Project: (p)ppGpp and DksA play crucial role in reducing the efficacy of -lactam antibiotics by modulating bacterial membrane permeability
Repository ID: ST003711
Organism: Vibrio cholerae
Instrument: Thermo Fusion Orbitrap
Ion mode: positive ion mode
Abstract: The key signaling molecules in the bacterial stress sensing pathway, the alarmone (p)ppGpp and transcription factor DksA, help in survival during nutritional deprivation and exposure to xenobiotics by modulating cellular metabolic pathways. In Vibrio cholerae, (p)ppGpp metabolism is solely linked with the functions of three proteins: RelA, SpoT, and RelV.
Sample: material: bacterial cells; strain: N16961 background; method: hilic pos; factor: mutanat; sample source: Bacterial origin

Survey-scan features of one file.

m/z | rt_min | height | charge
796.7847 | 2.50 | 4.6e4 | -
794.7875 | 2.50 | 3.4e4 | -
819.7112 | 2.50 | 3.2e4 | -
302.2075 | 2.50 | 2.9e4 | -
800.7788 | 2.50 | 2.5e4 | -
821.7083 | 2.50 | 2.0e4 | -
792.7904 | 2.50 | 1.8e4 | -
421.3173 | 2.50 | 1.7e4 | -
780.8106 | 2.50 | 1.7e4 | -
759.8813 | 2.50 | 1.6e4 | -
366.0637 | 2.50 | 1.6e4 | -
782.8076 | 2.50 | 1.5e4 | -
805.7343 | 2.50 | 1.3e4 | -
802.7758 | 2.50 | 1.2e4 | -
216.1595 | 2.50 | 1.2e4 | -
286.3105 | 2.50 | 1.1e4 | -
813.7199 | 2.50 | 1.1e4 | -
763.8756 | 2.50 | 1.1e4 | -
784.8047 | 2.50 | 9.6e3 | -
137.0589 | 2.50 | 9.4e3 | -
384.1628 | 2.50 | 9.1e3 | -
184.1445 | 2.50 | 7.6e3 | -
342.2388 | 2.50 | 7.4e3 | -
261.0372 | 2.50 | 5.7e3 | -
330.1046 | 2.50 | 5.0e3 | -
798.7817 | 2.52 | 3.9e4 | -
817.7140 | 2.52 | 3.2e4 | -
218.1751 | 2.52 | 2.9e4 | -
815.7168 | 2.52 | 2.2e4 | -
840.6405 | 2.52 | 2.0e4 | -
801.7400 | 2.52 | 1.9e4 | -
836.6460 | 2.52 | 1.8e4 | -
272.1857 | 2.52 | 1.5e4 | -
803.7373 | 2.52 | 1.5e4 | -
799.7429 | 2.52 | 1.4e4 | -
824.6667 | 2.52 | 1.3e4 | -
820.6721 | 2.52 | 1.3e4 | -
823.7054 | 2.52 | 9.1e3 | -
281.1108 | 2.52 | 7.7e3 | -
760.4612 | 2.52 | 7.0e3 | -
855.5781 | 2.52 | 6.2e3 | -
755.8870 | 2.52 | 5.9e3 | -
247.1653 | 2.52 | 5.6e3 | -
138.0429 | 2.55 | 5.6e4 | -
295.0664 | 2.55 | 2.5e4 | -
259.1289 | 2.55 | 2.3e4 | -
838.6432 | 2.55 | 2.1e4 | -
861.5699 | 2.55 | 1.7e4 | -
297.0849 | 2.55 | 1.6e4 | -
842.6379 | 2.55 | 1.4e4 | -
449.3487 | 2.55 | 1.3e4 | -
356.9654 | 2.55 | 9.6e3 | -
847.5931 | 2.55 | 9.1e3 | -
587.8608 | 2.55 | 9.0e3 | -
769.5412 | 2.55 | 8.9e3 | -
844.6350 | 2.55 | 8.9e3 | -
500.1040 | 2.55 | 8.3e3 | -
589.8581 | 2.55 | 5.9e3 | -
645.8194 | 2.55 | 5.2e3 | -
154.0724 | 2.55 | 5.0e3 | -
829.6222 | 2.55 | 5.0e3 | -
274.0813 | 2.55 | 4.9e3 | -
170.0924 | 2.58 | 4.4e4 | -
182.1037 | 2.58 | 3.9e4 | -
196.9836 | 2.58 | 1.7e4 | -
439.9954 | 2.58 | 1.4e4 | -
585.8634 | 2.58 | 8.9e3 | -
119.0353 | 2.58 | 7.3e3 | -
382.8228 | 2.58 | 6.7e3 | -
396.7997 | 2.58 | 6.2e3 | -
317.1820 | 2.58 | 5.1e3 | -
365.0626 | 2.58 | 4.9e3 | -
139.1482 | 2.58 | 4.6e3 | -
212.9575 | 2.61 | 5.2e4 | -
195.0989 | 2.61 | 3.6e4 | -
175.9988 | 2.61 | 2.2e4 | -
222.9770 | 2.61 | 2.0e4 | -
296.9095 | 2.61 | 1.5e4 | -
306.8688 | 2.61 | 1.4e4 | -
214.9557 | 2.61 | 8.7e3 | -
380.8256 | 2.61 | 6.8e3 | -
283.2247 | 2.61 | 4.8e3 | -
136.9522 | 2.61 | 4.4e3 | -
525.2808 | 2.61 | 4.3e3 | -
437.9981 | 2.64 | 2.6e4 | -
228.2686 | 2.64 | 1.2e4 | -
137.0257 | 2.64 | 8.1e3 | -
499.3379 | 2.64 | 5.6e3 | -
359.9835 | 2.64 | 5.5e3 | -
459.9801 | 2.64 | 5.0e3 | -
151.0965 | 2.64 | 4.6e3 | -
348.0916 | 2.67 | 2.2e4 | -
270.1083 | 2.67 | 1.4e4 | -
114.0663 | 2.67 | 1.3e4 | -
215.1390 | 2.67 | 1.1e4 | -
188.0917 | 2.67 | 9.0e3 | -
98.9189 | 2.67 | 8.0e3 | -
270.1113 | 2.67 | 6.5e3 | -
571.8867 | 2.67 | 6.4e3 | -
282.2792 | 2.67 | 5.8e3 | -
513.9281 | 2.67 | 5.5e3 | -
530.6881 | 2.67 | 5.3e3 | -
701.4097 | 2.67 | 5.2e3 | -
322.8669 | 2.67 | 4.9e3 | -
196.9523 | 2.67 | 4.8e3 | -
850.5513 | 2.67 | 4.7e3 | -
663.7904 | 2.67 | 4.2e3 | -
269.1014 | 2.70 | 4.1e4 | 1
258.2792 | 2.70 | 3.9e4 | 1
166.9508 | 2.70 | 3.9e4 | -
475.9540 | 2.70 | 1.4e4 | -
477.9516 | 2.70 | 8.3e3 | -
511.9307 | 2.70 | 7.1e3 | -
284.0990 | 2.70 | 7.0e3 | -
195.1228 | 2.70 | 6.9e3 | -
948.2457 | 2.70 | 5.8e3 | -
661.7933 | 2.70 | 5.5e3 | -
427.3784 | 2.70 | 5.3e3 | -
310.2224 | 2.70 | 4.7e3 | -
414.2154 | 2.73 | 5.5e4 | 1
365.0688 | 2.73 | 3.1e4 | -
331.1249 | 2.73 | 1.3e4 | -
422.0241 | 2.73 | 8.8e3 | -
402.0214 | 2.73 | 7.9e3 | -
325.1017 | 2.73 | 6.3e3 | -
502.2649 | 2.73 | 5.8e3 | -
719.7515 | 2.73 | 5.5e3 | -
221.1383 | 2.73 | 5.0e3 | -
859.5728 | 2.76 | 1.7e4 | -
822.6694 | 2.76 | 1.5e4 | -
258.1701 | 2.76 | 1.0e4 | -
924.3585 | 2.76 | 6.8e3 | -
828.6608 | 2.76 | 6.2e3 | -
532.4397 | 2.76 | 5.9e3 | -
137.1074 | 2.76 | 5.7e3 | -
659.7957 | 2.76 | 5.3e3 | -
200.0230 | 2.76 | 5.0e3 | -
891.4494 | 2.76 | 5.0e3 | -
920.3635 | 2.76 | 4.5e3 | -
81.0449 | 2.76 | 4.5e3 | -
107.0704 | 2.76 | 4.3e3 | -
329.1726 | 2.76 | 4.2e3 | -
327.0936 | 2.79 | 5.3e4 | -
365.0495 | 2.79 | 3.2e4 | -
332.2181 | 2.79 | 1.5e4 | -
165.0509 | 2.79 | 1.3e4 | -
843.5987 | 2.79 | 1.3e4 | -
863.5674 | 2.79 | 1.3e4 | -
634.4184 | 2.79 | 7.4e3 | -
456.6025 | 2.79 | 6.8e3 | -
593.2067 | 2.79 | 6.6e3 | -
218.1540 | 2.79 | 4.3e3 | -
358.2278 | 2.82 | 5.2e4 | -
291.0491 | 2.82 | 4.0e4 | 1
266.0885 | 2.82 | 1.7e4 | -
223.1078 | 2.82 | 1.2e4 | -
534.2911 | 2.82 | 1.1e4 | -
905.4260 | 2.82 | 8.6e3 | -
81.0530 | 2.82 | 8.3e3 | -
826.6638 | 2.82 | 7.6e3 | -
927.3166 | 2.82 | 7.3e3 | -
530.5354 | 2.82 | 6.9e3 | -
890.4127 | 2.82 | 6.7e3 | -
694.3740 | 2.82 | 6.3e3 | -
474.5739 | 2.82 | 5.9e3 | -
124.0870 | 2.82 | 5.7e3 | -
99.0806 | 2.82 | 4.6e3 | -
100.0758 | 2.82 | 4.2e3 | -
166.0724 | 2.85 | 2.9e4 | -
186.8283 | 2.85 | 2.5e4 | -
880.5023 | 2.85 | 1.6e4 | -
217.1547 | 2.85 | 1.6e4 | -
878.5050 | 2.85 | 8.8e3 | -
721.5067 | 2.85 | 8.6e3 | 1
618.4444 | 2.85 | 7.9e3 | -
910.3814 | 2.85 | 7.6e3 | -
526.5407 | 2.85 | 7.4e3 | -
324.7114 | 2.85 | 7.2e3 | -
322.2590 | 2.85 | 6.8e3 | -
511.5750 | 2.85 | 6.7e3 | -
922.3608 | 2.85 | 6.5e3 | -
564.4808 | 2.85 | 6.3e3 | -
172.8514 | 2.85 | 6.1e3 | -
869.4835 | 2.85 | 5.6e3 | -
926.3550 | 2.85 | 5.6e3 | -
848.5541 | 2.85 | 5.3e3 | -
886.4935 | 2.85 | 5.1e3 | -
394.3467 | 2.85 | 4.9e3 | -
849.5902 | 2.85 | 4.9e3 | -
976.1281 | 2.85 | 4.8e3 | -
298.7258 | 2.85 | 4.5e3 | -
336.6907 | 2.88 | 5.5e4 | -
138.0662 | 2.88 | 4.5e4 | -
410.6234 | 2.88 | 3.1e4 | -
353.2224 | 2.88 | 2.6e4 | -
288.1919 | 2.88 | 2.5e4 | -
244.7869 | 2.88 | 2.3e4 | -
408.6261 | 2.88 | 1.8e4 | -
189.0734 | 2.88 | 1.8e4 | -
205.0473 | 2.88 | 1.6e4 | -
